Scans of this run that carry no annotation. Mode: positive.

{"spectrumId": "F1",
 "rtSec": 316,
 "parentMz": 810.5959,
 "mz_array": [810.594, 792.585, 184.073],
 "intensity_array": [100, 50, 17]}

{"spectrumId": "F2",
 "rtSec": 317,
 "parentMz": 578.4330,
 "mz_array": [578.435, 367.336, 385.346, 159.102, 518.413, 59.064, 543.438, 384.334, 543.458, 537.373, 369.352, 543.408, 501.373, 353.320, 117.053, 259.237, 532.425, 273.245, 383.322, 313.281, 149.024, 361.300, 99.046],
 "intensity_array": [100, 45, 32, 18, 14, 12, 11, 9, 6, 6, 6, 5, 5, 4, 4, 4, 4, 3, 3, 3, 3, 2, 2]}

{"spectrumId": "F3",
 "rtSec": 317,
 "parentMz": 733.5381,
 "mz_array": [733.535, 383.331, 369.349, 677.295, 697.503, 184.072, 698.497, 384.347, 697.490, 715.514, 465.344, 385.332, 367.329, 365.207, 383.362, 365.184, 716.504, 697.550, 370.361, 161.135],
 "intensity_array": [100, 40, 28, 14, 9, 5, 5, 4, 4, 4, 3, 3, 3, 3, 3, 3, 2, 2, 2, 2]}

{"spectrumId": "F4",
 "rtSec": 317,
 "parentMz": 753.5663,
 "mz_array": [753.560, 369.350, 735.551, 717.535, 682.540, 383.330, 370.347, 367.331, 718.534, 184.076, 736.560, 384.336, 349.200, 368.341, 736.458, 736.531, 367.216, 385.331, 368.223, 700.492, 723.516, 735.520, 157.094, 423.309, 718.481, 700.550, 389.136, 367.228],
 "intensity_array": [100, 48, 39, 24, 18, 18, 15, 14, 13, 12, 11, 11, 10, 10, 8, 8, 7, 7, 7, 6, 5, 4, 4, 4, 3, 3, 3, 3]}

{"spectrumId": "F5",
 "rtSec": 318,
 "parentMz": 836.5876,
 "mz_array": [836.578, 818.567, 184.073, 808.579, 369.346],
 "intensity_array": [100, 47, 14, 3, 2]}

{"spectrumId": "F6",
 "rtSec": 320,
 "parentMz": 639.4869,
 "mz_array": [622.317, 510.191, 566.247, 621.484, 454.122, 509.180, 369.350],
 "intensity_array": [100, 14, 14, 10, 5, 5, 4]}

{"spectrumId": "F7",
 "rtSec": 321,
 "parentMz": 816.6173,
 "mz_array": [798.593, 184.073, 369.352, 219.174, 781.540, 367.336, 799.536, 763.556],
 "intensity_array": [100, 20, 12, 7, 5, 4, 4, 4]}

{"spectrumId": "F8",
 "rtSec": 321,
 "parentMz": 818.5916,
 "mz_array": [219.174, 565.343, 783.507, 689.393, 564.339, 220.177, 745.458, 633.331, 346.175, 217.158, 347.179, 632.329, 688.389, 218.162, 260.164, 261.168],
 "intensity_array": [100, 88, 64, 48, 44, 43, 32, 27, 24, 22, 13, 11, 9, 8, 8, 4]}

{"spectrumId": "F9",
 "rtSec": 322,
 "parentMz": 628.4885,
 "mz_array": [369.350, 383.364, 587.180, 611.464, 397.375, 371.097, 355.066, 367.329, 593.483, 383.332],
 "intensity_array": [100, 27, 12, 12, 10, 8, 6, 5, 5, 4]}

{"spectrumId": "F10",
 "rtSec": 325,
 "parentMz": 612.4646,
 "mz_array": [612.460, 595.349, 369.352, 594.453, 367.332, 355.069, 297.084, 363.176, 244.117, 577.478, 175.148, 385.351, 370.360, 559.475, 281.050, 595.315, 208.100, 223.068, 299.062, 385.332, 357.071, 483.230, 147.115, 576.451, 281.041, 161.131, 370.350, 595.138],
 "intensity_array": [100, 30, 26, 9, 8, 6, 6, 4, 4, 4, 3, 3, 3, 3, 3, 3, 3, 2, 2, 2, 2, 2, 2, 2, 2, 2, 2, 2]}

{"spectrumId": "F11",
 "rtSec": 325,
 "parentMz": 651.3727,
 "mz_array": [616.500, 595.318, 337.271, 598.485, 253.119, 539.250, 338.273, 369.350, 159.085, 215.149, 615.504, 335.255, 336.258, 368.336, 231.080, 370.369],
 "intensity_array": [100, 26, 14, 14, 10, 10, 9, 8, 6, 5, 5, 4, 4, 4, 4, 4]}

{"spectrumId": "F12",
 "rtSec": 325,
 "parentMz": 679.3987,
 "mz_array": [679.395, 340.360, 369.355, 661.485, 59.064, 621.336, 644.487, 619.436, 184.081, 383.329, 661.591, 370.355, 325.205, 331.243, 310.159, 661.451],
 "intensity_array": [100, 39, 9, 8, 5, 5, 4, 4, 3, 3, 3, 3, 3, 2, 2, 2]}

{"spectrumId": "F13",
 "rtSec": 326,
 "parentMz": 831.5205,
 "mz_array": [813.601, 786.507, 184.072, 772.518, 219.175, 350.169, 778.540, 796.595, 800.586, 401.190, 814.544, 185.078, 686.487, 370.356, 503.292, 186.080, 568.349, 828.871, 812.602, 648.499, 771.530, 432.358, 716.478],
 "intensity_array": [100, 75, 18, 14, 13, 13, 11, 10, 10, 9, 8, 7, 7, 6, 6, 5, 5, 5, 5, 4, 4, 4, 4]}

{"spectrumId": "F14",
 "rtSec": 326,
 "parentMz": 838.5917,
 "mz_array": [431.351, 838.585, 820.600, 184.073],
 "intensity_array": [100, 60, 19, 6]}

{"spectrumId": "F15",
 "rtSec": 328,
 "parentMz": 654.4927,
 "mz_array": [461.434, 654.485, 637.301, 369.348, 601.440, 119.085, 637.452, 581.239, 636.463, 485.421, 383.363, 503.451],
 "intensity_array": [100, 86, 22, 16, 16, 11, 8, 6, 6, 5, 4, 4]}

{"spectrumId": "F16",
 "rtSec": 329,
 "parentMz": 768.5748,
 "mz_array": [768.569, 369.351, 383.329, 733.533, 367.336, 751.547, 365.198, 347.186, 715.525],
 "intensity_array": [100, 85, 31, 24, 15, 14, 10, 8, 6]}

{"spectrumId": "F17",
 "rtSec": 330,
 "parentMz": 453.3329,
 "mz_array": [453.331, 187.037, 435.377, 435.399, 88.114],
 "intensity_array": [100, 23, 2, 1, 1]}

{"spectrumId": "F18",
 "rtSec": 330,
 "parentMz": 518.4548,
 "mz_array": [518.452, 367.335, 88.114, 385.346, 431.351, 483.379, 501.385, 159.117, 201.163, 167.070, 421.343],
 "intensity_array": [100, 37, 34, 24, 16, 7, 4, 4, 2, 2, 2]}

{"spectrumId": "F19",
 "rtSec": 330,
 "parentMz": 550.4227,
 "mz_array": [182.080, 490.250, 365.291, 369.340, 164.071, 133.083, 351.266, 336.116, 136.073, 515.455, 239.146, 181.054, 337.264, 109.104, 384.320, 508.264, 119.086, 426.311, 351.285, 89.061, 133.093, 515.299],
 "intensity_array": [100, 44, 42, 40, 34, 26, 24, 23, 21, 21, 15, 13, 13, 11, 11, 8, 8, 7, 7, 5, 4, 4]}

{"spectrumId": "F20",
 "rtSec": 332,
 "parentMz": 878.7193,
 "mz_array": [431.349, 860.613, 601.516, 184.073, 432.360, 878.719, 861.573, 819.503, 695.532, 825.549, 861.529, 843.604],
 "intensity_array": [100, 61, 59, 17, 10, 8, 6, 6, 6, 5, 4, 4]}

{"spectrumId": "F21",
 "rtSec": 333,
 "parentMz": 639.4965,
 "mz_array": [639.493, 622.310, 566.247, 369.351, 510.185, 621.481, 509.182, 337.273, 565.247, 272.211, 604.471, 336.186, 224.054],
 "intensity_array": [100, 73, 15, 11, 11, 6, 6, 4, 4, 4, 3, 3, 3]}

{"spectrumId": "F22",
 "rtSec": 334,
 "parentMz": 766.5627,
 "mz_array": [383.329, 749.528, 369.350, 184.073, 605.472, 731.523, 367.331, 293.209, 713.514, 748.526, 384.333, 493.325, 493.308, 383.361, 493.281, 475.301, 349.198, 439.349, 764.107, 398.210, 439.312],
 "intensity_array": [100, 57, 38, 34, 30, 29, 22, 17, 14, 11, 9, 9, 7, 7, 6, 6, 6, 5, 5, 5, 4]}

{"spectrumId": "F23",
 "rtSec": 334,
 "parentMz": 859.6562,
 "mz_array": [859.653, 413.263, 184.073, 841.567, 842.566, 469.362, 801.573, 841.642, 469.326, 824.623, 469.381, 469.304, 370.355, 800.513, 841.514],
 "intensity_array": [100, 21, 14, 8, 2, 2, 2, 2, 2, 2, 1, 1, 1, 1, 1]}

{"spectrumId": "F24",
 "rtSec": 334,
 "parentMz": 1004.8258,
 "mz_array": [558.447, 369.350, 540.437, 1004.821, 951.672, 614.476],
 "intensity_array": [100, 45, 36, 19, 6, 4]}

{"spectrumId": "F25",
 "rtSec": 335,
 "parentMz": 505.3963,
 "mz_array": [505.397, 59.063, 470.369, 429.362, 368.339, 59.088, 274.275],
 "intensity_array": [100, 55, 26, 12, 11, 3, 2]}

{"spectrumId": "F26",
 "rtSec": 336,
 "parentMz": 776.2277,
 "mz_array": [776.227, 371.098, 355.069, 445.117, 429.086, 741.193, 341.013, 503.108, 281.053, 184.073, 593.449, 415.040, 223.064, 266.997, 297.084, 717.437, 730.536, 299.060, 741.541, 389.103, 519.127, 359.036, 631.488, 731.542, 519.149, 730.507, 285.006],
 "intensity_array": [100, 33, 28, 18, 18, 16, 15, 13, 12, 7, 7, 4, 4, 4, 4, 4, 4, 3, 3, 3, 2, 2, 2, 2, 2, 1, 1]}

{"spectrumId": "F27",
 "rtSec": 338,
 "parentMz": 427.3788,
 "mz_array": [427.373, 185.117, 121.104, 165.087, 315.257, 139.113, 203.124, 392.315, 57.076],
 "intensity_array": [100, 51, 17, 15, 12, 11, 5, 3, 3]}

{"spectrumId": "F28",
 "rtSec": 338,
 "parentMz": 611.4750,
 "mz_array": [611.472, 369.347, 551.337, 59.063, 370.355, 439.203, 495.257, 161.134, 147.115, 594.460, 593.461, 576.461, 243.130, 439.231, 135.117, 275.848, 412.394, 383.143, 200.090, 355.064, 163.147],
 "intensity_array": [100, 19, 11, 8, 8, 6, 4, 3, 2, 2, 2, 2, 2, 2, 2, 1, 1, 1, 1, 1, 1]}

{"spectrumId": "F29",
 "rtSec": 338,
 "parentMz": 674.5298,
 "mz_array": [639.494, 337.273, 674.521, 369.351, 339.290, 621.484, 570.438, 285.226, 370.350, 359.259, 371.355, 614.459, 656.513, 243.213],
 "intensity_array": [100, 67, 60, 22, 15, 13, 10, 9, 8, 8, 7, 5, 5, 4]}

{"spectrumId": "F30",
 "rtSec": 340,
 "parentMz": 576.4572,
 "mz_array": [369.351, 541.421],
 "intensity_array": [100, 18]}

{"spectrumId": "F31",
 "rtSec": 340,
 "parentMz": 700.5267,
 "mz_array": [700.526, 665.504, 384.333, 369.353, 682.529, 383.328, 337.275, 311.232, 338.275, 647.508, 683.508, 370.349, 698.303, 520.494, 383.347, 385.271, 293.223, 338.288],
 "intensity_array": [100, 71, 22, 21, 19, 13, 8, 7, 7, 6, 5, 5, 5, 4, 4, 4, 3, 3]}

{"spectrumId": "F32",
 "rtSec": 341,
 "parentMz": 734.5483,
 "mz_array": [734.556, 572.521, 554.511, 383.329, 384.332, 282.281, 184.071, 536.497, 369.358, 717.537],
 "intensity_array": [100, 69, 33, 15, 8, 5, 4, 4, 4, 4]}

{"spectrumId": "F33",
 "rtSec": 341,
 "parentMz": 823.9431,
 "mz_array": [184.073, 788.598, 805.573, 780.553, 805.538, 806.560, 788.522, 369.350, 370.351, 815.017, 804.558, 429.366, 630.497, 506.358, 806.594, 640.487, 770.580, 808.601, 383.326, 579.521, 505.360, 293.204, 504.304, 805.607, 807.536, 493.404, 770.543, 764.540],
 "intensity_array": [100, 56, 52, 40, 39, 33, 33, 28, 26, 26, 25, 22, 21, 21, 21, 18, 17, 15, 14, 12, 12, 10, 9, 9, 7, 7, 7, 7]}

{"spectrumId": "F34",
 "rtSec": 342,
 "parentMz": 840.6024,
 "mz_array": [840.591, 822.594, 184.073, 782.560, 808.579, 805.558, 369.352],
 "intensity_array": [100, 53, 15, 7, 2, 2, 2]}

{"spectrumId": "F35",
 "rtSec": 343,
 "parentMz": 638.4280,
 "mz_array": [638.432, 621.306, 509.181, 88.113, 565.245, 369.351, 453.122, 585.487, 603.489],
 "intensity_array": [100, 99, 22, 17, 14, 6, 5, 4, 4]}

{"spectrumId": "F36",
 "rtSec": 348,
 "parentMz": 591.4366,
 "mz_array": [383.330, 591.442, 573.484, 313.274, 335.256, 370.358, 261.222, 369.356],
 "intensity_array": [100, 40, 21, 17, 12, 6, 5, 4]}

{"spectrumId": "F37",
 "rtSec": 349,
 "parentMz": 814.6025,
 "mz_array": [756.548, 814.600, 184.073, 796.604],
 "intensity_array": [100, 34, 15, 5]}

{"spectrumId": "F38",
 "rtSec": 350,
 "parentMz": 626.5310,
 "mz_array": [369.350, 591.496, 313.273, 573.482, 335.258, 367.336, 261.221, 626.533, 243.209, 385.345, 591.436, 609.459],
 "intensity_array": [100, 99, 45, 42, 24, 16, 15, 12, 8, 6, 5, 4]}

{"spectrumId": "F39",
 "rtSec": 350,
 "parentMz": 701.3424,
 "mz_array": [184.072, 666.507, 383.329, 383.344, 369.344, 369.362, 684.491, 384.335, 683.562, 370.350, 648.504, 124.997],
 "intensity_array": [100, 64, 19, 11, 10, 9, 7, 7, 6, 5, 5, 4]}

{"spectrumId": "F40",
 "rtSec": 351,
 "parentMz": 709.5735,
 "mz_array": [709.577, 650.506, 526.513, 496.504, 692.526, 520.498, 674.444],
 "intensity_array": [100, 23, 13, 2, 1, 1, 1]}

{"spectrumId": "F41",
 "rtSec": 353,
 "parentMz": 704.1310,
 "mz_array": [184.073, 185.076, 125.000],
 "intensity_array": [100, 7, 4]}

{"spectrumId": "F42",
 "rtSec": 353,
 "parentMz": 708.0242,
 "mz_array": [184.072, 185.076, 186.078, 187.079, 703.572, 689.572, 125.002],
 "intensity_array": [100, 47, 45, 10, 7, 5, 5]}

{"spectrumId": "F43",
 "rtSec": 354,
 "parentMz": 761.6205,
 "mz_array": [703.571, 184.073, 761.611],
 "intensity_array": [100, 24, 21]}

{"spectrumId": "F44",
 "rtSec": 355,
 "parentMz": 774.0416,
 "mz_array": [774.042, 370.354, 369.351, 703.566, 184.072, 720.562, 502.332, 526.320, 623.505, 704.564, 744.541, 704.586, 520.500, 405.196, 682.443, 702.570, 502.495, 333.209, 744.522, 352.217, 633.916, 738.581, 351.218, 705.567, 734.031, 236.166, 179.143, 706.563],
 "intensity_array": [100, 30, 27, 15, 10, 7, 6, 6, 5, 4, 4, 3, 3, 3, 3, 3, 3, 3, 3, 2, 2, 2, 2, 2, 2, 2, 2, 2]}

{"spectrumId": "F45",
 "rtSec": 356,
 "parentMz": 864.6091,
 "mz_array": [806.564, 864.608, 184.073, 846.600],
 "intensity_array": [100, 55, 13, 9]}

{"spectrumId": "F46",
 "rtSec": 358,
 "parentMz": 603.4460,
 "mz_array": [603.449, 370.354, 369.352, 217.098, 235.107, 147.116, 586.430, 585.436, 586.458, 161.131, 568.439, 243.211, 601.510, 499.437, 235.060, 543.323, 133.100, 372.368, 95.087, 259.241, 135.121, 484.365, 244.218, 601.580, 384.371],
 "intensity_array": [100, 17, 14, 5, 3, 2, 2, 1, 1, 1, 1, 1, 1, 1, 1, 1, 1, 1, 1, 1, 1, 1, 1, 1, 1]}

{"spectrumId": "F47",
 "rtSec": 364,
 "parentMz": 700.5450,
 "mz_array": [700.538, 665.507, 339.289, 682.552, 369.349, 384.332, 647.504, 309.222, 383.334, 520.509, 383.259, 291.210, 683.486, 683.461, 337.276],
 "intensity_array": [100, 89, 70, 16, 16, 13, 12, 12, 11, 11, 6, 6, 5, 4, 4]}

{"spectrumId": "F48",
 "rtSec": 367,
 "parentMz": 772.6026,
 "mz_array": [369.351, 719.557, 184.074, 737.563, 367.335, 351.217, 333.205, 701.543, 755.560, 370.354, 371.357, 369.233, 185.077],
 "intensity_array": [100, 33, 18, 16, 11, 9, 8, 8, 7, 7, 6, 6, 5]}

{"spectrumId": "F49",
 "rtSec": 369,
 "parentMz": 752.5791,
 "mz_array": [752.571, 383.329, 369.350, 367.334, 717.542, 735.550, 699.538, 734.563, 384.333, 681.516],
 "intensity_array": [100, 78, 40, 29, 20, 19, 19, 6, 5, 3]}

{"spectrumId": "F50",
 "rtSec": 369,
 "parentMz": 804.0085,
 "mz_array": [783.564, 782.558, 184.072, 784.577, 370.354, 369.353, 413.272, 785.583, 732.582, 745.487, 768.556, 750.534, 185.076, 418.203, 413.255, 769.566, 745.552, 243.204, 363.180],
 "intensity_array": [100, 96, 72, 49, 39, 39, 18, 13, 10, 10, 9, 9, 7, 6, 6, 5, 5, 5, 4]}

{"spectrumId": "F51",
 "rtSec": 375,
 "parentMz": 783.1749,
 "mz_array": [184.073, 185.076, 125.000, 781.048],
 "intensity_array": [100, 18, 7, 6]}

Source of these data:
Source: Rattus norvegicus
Run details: treatment: ad libitum feeding; time: 52 weeks of diet; method: reversed phase LC-QTOF; feeding state: Fast; material: plasma; genotype: low capacity runner
Dataset: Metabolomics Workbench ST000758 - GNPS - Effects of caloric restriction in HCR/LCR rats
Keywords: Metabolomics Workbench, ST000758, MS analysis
